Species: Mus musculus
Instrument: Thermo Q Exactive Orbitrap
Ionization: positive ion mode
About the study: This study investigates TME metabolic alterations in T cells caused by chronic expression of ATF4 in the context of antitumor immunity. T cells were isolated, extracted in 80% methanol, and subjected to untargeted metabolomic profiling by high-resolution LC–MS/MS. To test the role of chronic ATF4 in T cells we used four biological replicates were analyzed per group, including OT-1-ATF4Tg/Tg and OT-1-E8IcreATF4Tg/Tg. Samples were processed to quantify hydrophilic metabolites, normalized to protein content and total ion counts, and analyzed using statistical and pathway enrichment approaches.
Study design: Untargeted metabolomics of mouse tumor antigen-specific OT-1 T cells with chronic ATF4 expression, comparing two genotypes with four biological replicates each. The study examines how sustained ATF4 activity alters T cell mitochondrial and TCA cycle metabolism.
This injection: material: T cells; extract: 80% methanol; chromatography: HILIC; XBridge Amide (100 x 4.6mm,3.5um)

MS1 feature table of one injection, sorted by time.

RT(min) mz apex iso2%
6.55 81.047 1.8e4 -
6.55 222.112 1.7e4 -
6.57 300.277 3.1e5 -
6.57 142.159 3.0e5 -
6.57 599.548 1.1e5 -
6.57 209.128 3.2e4 -
6.57 237.123 2.3e4 -
6.57 227.175 2.0e4 -
6.57 143.118 1.9e4 -
6.57 360.976 1.7e4 -
6.57 160.116 1.7e4 -
6.60 173.084 4.0e4 -
6.60 245.186 3.3e4 -
6.60 148.042 3.2e4 -
6.60 200.128 2.1e4 -
6.60 228.142 1.9e4 -
6.60 216.142 1.9e4 -
6.63 159.100 2.2e4 -
6.66 217.154 4.3e4 -
6.66 88.064 4.3e4 -
6.66 191.102 2.9e4 -
6.66 197.973 2.9e4 -
6.66 174.132 2.6e4 -
6.66 341.045 2.3e4 -
6.66 827.059 1.6e4 -
6.69 442.059 7.8e4 -
6.69 817.074 7.2e4 -
6.69 213.066 3.4e4 -
6.69 183.035 2.5e4 -
6.69 169.061 2.5e4 -
6.69 664.056 2.3e4 -
6.69 326.207 2.3e4 -
6.69 259.165 2.1e4 -
6.69 79.894 1.8e4 -
6.69 203.081 1.7e4 -
6.72 707.074 4.3e5 -
6.72 340.047 3.6e5 -
6.72 499.057 1.7e5 -
6.72 342.044 1.5e5 -
6.72 287.044 1.3e5 -
6.72 607.060 1.2e5 72
6.72 819.071 1.1e5 -
6.72 821.069 1.1e5 -
6.72 735.992 8.5e4 -
6.72 393.050 8.1e4 -
6.72 723.050 6.9e4 -
6.72 604.064 6.4e4 -
6.72 870.077 6.3e4 -
6.72 339.048 5.5e4 -
6.72 815.077 4.4e4 -
6.72 395.047 4.0e4 -
6.72 447.051 3.5e4 -
6.72 418.553 3.4e4 -
6.72 715.127 2.5e4 -
6.72 873.571 2.4e4 -
6.72 190.127 2.2e4 -
6.72 324.191 2.1e4 -
6.72 552.559 1.8e4 -
6.72 240.134 1.8e4 -
6.72 722.014 1.7e4 -
6.72 168.960 1.7e4 -
6.72 163.112 1.6e4 -
6.72 273.181 1.6e4 -
6.75 338.050 4.5e5 -
6.75 173.128 3.0e5 -
6.75 721.053 2.5e5 -
6.75 553.059 2.3e5 -
6.75 552.060 2.3e5 -
6.75 446.053 2.3e5 -
6.75 181.037 2.1e5 -
6.75 336.053 2.1e5 -
6.75 554.057 2.0e5 -
6.75 444.056 2.0e5 -
6.75 285.047 1.8e5 -
6.75 79.229 1.7e5 -
6.75 551.062 1.6e5 -
6.75 448.050 1.5e5 -
6.75 555.055 1.4e5 23
6.75 79.007 1.4e5 -
6.75 874.071 1.4e5 63
6.75 497.059 1.3e5 -
6.75 79.451 1.3e5 -
6.75 501.053 1.2e5 -
6.75 605.062 1.1e5 -
6.75 283.050 1.1e5 -
6.75 606.061 1.0e5 -
6.75 79.227 9.7e4 -
6.75 550.063 9.7e4 -
6.75 733.995 9.7e4 -
6.75 391.053 9.2e4 -
6.75 207.113 8.7e4 -
6.75 79.005 8.1e4 -
6.75 79.449 7.9e4 -
6.75 871.076 7.8e4 -
6.75 185.092 7.5e4 -
6.75 823.066 6.8e4 -
6.75 150.128 6.8e4 -
6.75 603.065 6.6e4 -
6.75 78.785 6.4e4 -
6.75 79.672 6.4e4 -
6.75 503.051 5.9e4 -
6.75 183.076 5.7e4 -
6.75 660.062 5.4e4 -
6.75 450.047 5.0e4 -
6.75 825.062 4.9e4 -
6.75 495.062 4.4e4 -
6.75 662.058 4.4e4 -
6.75 233.149 4.3e4 -
6.75 197.092 4.1e4 -
6.75 289.041 4.0e4 -
6.75 389.056 3.9e4 -
6.75 79.671 3.7e4 -
6.75 344.041 3.6e4 -
6.75 656.067 3.5e4 -
6.75 78.784 3.5e4 -
6.75 257.186 3.5e4 -
6.75 232.044 3.1e4 -
6.75 337.051 3.1e4 -
6.75 71.037 2.9e4 -
6.75 417.554 2.8e4 -
6.75 180.076 2.7e4 -
6.75 199.970 2.5e4 -
6.75 216.123 2.4e4 -
6.75 205.118 2.2e4 -
6.75 553.558 2.1e4 -
6.75 284.160 2.1e4 -
6.75 869.078 1.8e4 -
6.75 271.202 1.7e4 -
6.75 299.233 1.6e4 -
6.75 196.133 1.6e4 -
6.77 203.139 1.6e5 -
6.77 227.139 1.5e5 -
6.77 873.072 1.4e5 -
6.77 872.074 1.4e5 -
6.77 234.148 7.9e4 -
6.77 178.061 7.6e4 -
6.77 231.133 6.7e4 -
6.77 225.123 6.3e4 -
6.77 217.118 6.0e4 -
6.77 730.000 5.2e4 -
6.77 737.989 4.9e4 -
6.77 271.165 4.7e4 -
6.77 227.081 4.6e4 -
6.77 215.102 3.8e4 -
6.77 144.982 3.8e4 -
6.77 157.061 3.5e4 -
6.77 241.154 3.3e4 -
6.77 213.087 3.1e4 -
6.77 153.066 3.0e4 -
6.77 314.207 3.0e4 -
6.77 716.023 2.9e4 -
6.77 739.986 2.8e4 -
6.77 167.037 2.6e4 -
6.77 195.076 2.4e4 -
6.77 712.565 2.3e4 -
6.77 186.087 2.3e4 -
6.77 105.090 2.2e4 -
6.77 270.145 2.2e4 -
6.77 713.564 2.1e4 -
6.77 200.007 2.1e4 -
6.77 312.192 2.1e4 -
6.80 120.065 4.6e5 -
6.80 144.065 3.1e5 -
6.80 171.076 2.1e5 -
6.80 124.039 2.1e5 -
6.80 189.123 2.1e5 -
6.80 243.134 1.1e5 -
6.80 229.118 1.0e5 -
6.80 257.149 9.8e4 -
6.80 161.092 9.0e4 -
6.80 227.102 8.0e4 -
6.80 158.081 7.7e4 -
6.80 164.045 6.1e4 -
6.80 113.034 6.0e4 -
6.80 173.092 5.6e4 -
6.80 230.158 5.4e4 -
6.80 211.107 5.1e4 -
6.80 181.097 4.6e4 -
6.80 201.087 4.1e4 -
6.80 132.119 3.9e4 -
6.80 263.139 3.8e4 -
6.80 490.285 3.7e4 -
6.80 201.123 3.6e4 -
6.80 146.027 3.6e4 -
6.80 245.149 3.5e4 -
6.80 255.170 3.4e4 -
6.80 328.222 3.2e4 -
6.80 206.092 3.0e4 -
6.80 239.139 2.9e4 -
6.80 223.108 2.8e4 -
6.80 286.176 2.7e4 -
6.80 188.092 2.7e4 -
6.80 261.123 2.7e4 -
6.80 243.170 2.4e4 -
6.80 242.175 2.0e4 -
6.80 279.170 1.9e4 -
6.80 241.118 1.9e4 -
6.80 222.123 1.8e4 -
6.80 223.144 1.8e4 -
6.80 258.145 1.7e4 -
